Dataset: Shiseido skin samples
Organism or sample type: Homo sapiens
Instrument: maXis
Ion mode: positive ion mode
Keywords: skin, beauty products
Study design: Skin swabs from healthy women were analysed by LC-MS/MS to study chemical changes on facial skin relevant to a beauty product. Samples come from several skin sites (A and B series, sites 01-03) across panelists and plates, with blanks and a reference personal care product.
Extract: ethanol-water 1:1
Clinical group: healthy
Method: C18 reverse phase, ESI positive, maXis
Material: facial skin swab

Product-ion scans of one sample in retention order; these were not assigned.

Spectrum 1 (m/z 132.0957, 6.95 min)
86.095(59)
87.097(77)
113.967(92)
115.964(100)

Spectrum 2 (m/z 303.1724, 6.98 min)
197.971(12)
199.083(44)
202.944(20)
267.866(19)
285.178(100)
285.274(48)
286.174(55)
301.144(33)

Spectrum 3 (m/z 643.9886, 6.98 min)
84.066(73)
135.098(100)
169.148(87)
173.133(67)
186.122(70)
187.146(83)
255.227(75)
303.190(70)
316.391(76)
379.267(74)
570.765(73)
599.738(74)
623.435(77)
640.982(67)

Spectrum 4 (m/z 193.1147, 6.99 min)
87.971(17)
97.990(73)
116.005(100)
156.962(65)
169.064(52)
173.974(76)
174.966(64)
175.087(70)
175.966(81)
176.223(11)
177.102(68)
189.048(77)

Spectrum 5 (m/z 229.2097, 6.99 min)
109.102(63)
179.141(80)
187.169(70)
210.927(100)

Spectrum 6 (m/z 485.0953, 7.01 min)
123.118(79)
167.107(72)
184.076(71)
197.128(89)
209.078(91)
266.857(70)
276.102(60)
281.228(60)
377.020(66)
425.775(71)
465.222(99)
479.336(76)
483.306(86)
483.351(100)

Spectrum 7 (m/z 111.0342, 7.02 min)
88.022(79)
96.006(20)
100.011(100)

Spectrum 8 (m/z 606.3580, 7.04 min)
89.058(16)
137.060(16)
147.102(10)
199.172(12)
255.230(100)
256.233(15)
311.295(17)
334.204(10)
407.224(9)
481.276(10)
585.315(10)
603.461(18)
603.914(13)
604.399(51)

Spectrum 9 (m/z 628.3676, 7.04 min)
177.103(31)
188.100(30)
208.071(28)
254.112(23)
255.235(100)
363.791(26)
397.269(29)
402.181(37)
402.226(26)
438.839(31)
493.288(28)
625.891(31)
626.396(50)
626.426(29)

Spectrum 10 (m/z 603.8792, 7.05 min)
89.056(8)
133.090(18)
181.083(9)
255.229(100)
256.235(23)
333.188(14)
338.234(8)
350.908(9)
373.259(9)
415.806(8)
524.879(9)
578.347(9)
600.480(12)
601.747(8)

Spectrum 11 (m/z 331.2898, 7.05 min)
99.061(90)
130.080(75)
147.084(100)
201.089(89)
212.921(81)
247.743(16)
252.944(65)
303.220(65)
313.283(81)
315.117(63)

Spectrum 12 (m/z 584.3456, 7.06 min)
148.103(7)
191.132(6)
218.110(8)
255.230(100)
256.231(27)
257.234(7)
274.171(5)
293.199(7)
334.348(6)
429.268(6)
581.351(8)
581.872(11)
582.401(11)
582.461(6)

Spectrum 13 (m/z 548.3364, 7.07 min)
89.056(42)
161.098(43)
221.136(45)
255.228(100)
256.232(44)
285.280(41)
340.127(42)
425.336(59)
437.331(38)
527.021(54)
528.028(63)
537.010(38)
545.340(60)
545.394(62)

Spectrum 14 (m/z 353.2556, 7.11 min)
101.058(49)
181.097(73)
203.181(64)
217.039(51)
252.900(73)
267.244(48)
300.880(44)
311.164(76)
329.155(100)
329.207(39)
331.296(73)
333.914(51)

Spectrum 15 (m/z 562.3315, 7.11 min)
133.090(41)
215.067(22)
231.057(21)
255.233(100)
256.225(20)
257.097(24)
397.880(22)
526.319(20)
537.002(26)
545.111(22)
559.280(25)
559.873(52)
560.392(50)
560.426(37)

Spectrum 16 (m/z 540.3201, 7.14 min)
211.207(29)
255.232(80)
256.237(28)
301.130(36)
348.137(27)
351.361(29)
369.198(30)
457.349(100)
458.355(27)
498.492(28)
530.461(36)
537.351(43)
537.885(28)
538.358(42)

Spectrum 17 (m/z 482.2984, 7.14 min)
159.129(17)
177.109(27)
205.912(24)
235.158(21)
255.231(100)
256.236(22)
271.198(15)
283.893(22)
289.176(19)
329.251(16)
333.186(17)
338.173(15)
471.307(16)
479.304(17)

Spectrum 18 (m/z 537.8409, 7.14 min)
89.055(30)
127.070(29)
211.100(35)
227.059(34)
255.237(99)
279.141(34)
337.239(28)
393.764(31)
395.374(43)
446.273(38)
457.351(100)
496.822(28)
523.408(27)
527.988(46)

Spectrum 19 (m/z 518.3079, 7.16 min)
255.231(100)
256.233(60)
258.237(26)
273.132(33)
290.898(25)
301.893(19)
435.272(27)
435.355(20)
498.499(34)
500.796(25)
507.493(46)
511.522(22)
515.364(42)
515.826(48)

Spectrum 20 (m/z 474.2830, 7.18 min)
177.111(5)
211.211(6)
219.101(4)
225.115(4)
227.103(5)
255.232(100)
256.230(18)
257.234(4)
285.039(4)
377.220(9)
388.891(4)
471.818(5)
472.334(5)
472.360(7)

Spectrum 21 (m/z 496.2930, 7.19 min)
123.127(20)
166.043(17)
249.097(17)
255.231(100)
256.234(17)
289.170(17)
307.158(17)
316.200(26)
344.997(16)
384.730(17)
431.830(19)
433.252(17)
481.382(17)
493.303(15)

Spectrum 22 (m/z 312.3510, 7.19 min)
199.233(70)
203.055(100)
220.864(82)
225.101(91)
294.187(75)
309.150(87)

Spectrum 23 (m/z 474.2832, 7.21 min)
95.084(17)
177.111(16)
255.231(100)
256.073(16)
276.899(14)
290.853(14)
313.201(14)
317.198(14)
332.220(26)
333.180(26)
389.215(15)
441.228(18)
455.326(22)
471.289(13)

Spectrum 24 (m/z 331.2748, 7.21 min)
111.119(14)
125.129(24)
127.004(16)
136.119(19)
239.237(100)
240.237(22)
273.249(16)
291.263(19)
295.278(14)
311.920(18)
312.196(20)
313.210(31)
313.271(88)
329.186(14)

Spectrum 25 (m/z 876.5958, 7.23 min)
105.066(24)
117.084(13)
255.232(100)
256.228(20)
357.239(17)
481.146(13)
482.303(15)
578.172(19)
641.663(17)
657.253(14)
766.286(16)
784.297(15)
857.540(14)
874.531(13)

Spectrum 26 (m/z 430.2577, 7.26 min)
81.070(47)
95.048(36)
141.096(55)
168.073(35)
186.092(50)
211.206(34)
255.234(100)
279.155(50)
331.889(34)
391.183(38)
391.265(48)
393.296(38)
427.766(54)
428.387(52)

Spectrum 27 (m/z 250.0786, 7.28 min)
105.038(10)
106.034(9)
177.071(15)
183.037(10)
186.005(5)
191.054(3)
194.997(6)
203.069(12)
204.080(29)
210.108(6)
226.954(5)
232.073(100)
232.971(3)

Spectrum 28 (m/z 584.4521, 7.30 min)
133.090(34)
209.158(44)
227.162(29)
283.267(36)
286.286(29)
361.368(33)
384.988(45)
395.166(34)
412.866(42)
467.060(29)
509.269(36)
567.443(100)
568.443(56)
582.020(49)

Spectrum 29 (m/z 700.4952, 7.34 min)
103.073(11)
147.100(2)
245.142(2)
255.230(100)
255.311(2)
256.235(12)
257.233(2)
308.227(2)
355.165(2)
358.219(2)
403.252(2)
477.218(2)
683.493(3)
684.509(3)

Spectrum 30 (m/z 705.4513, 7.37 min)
249.892(38)
278.196(30)
311.296(52)
323.068(54)
362.840(42)
407.338(41)
415.233(41)
494.388(32)
614.352(30)
635.208(37)
647.262(29)
669.369(47)
685.453(41)
703.440(100)
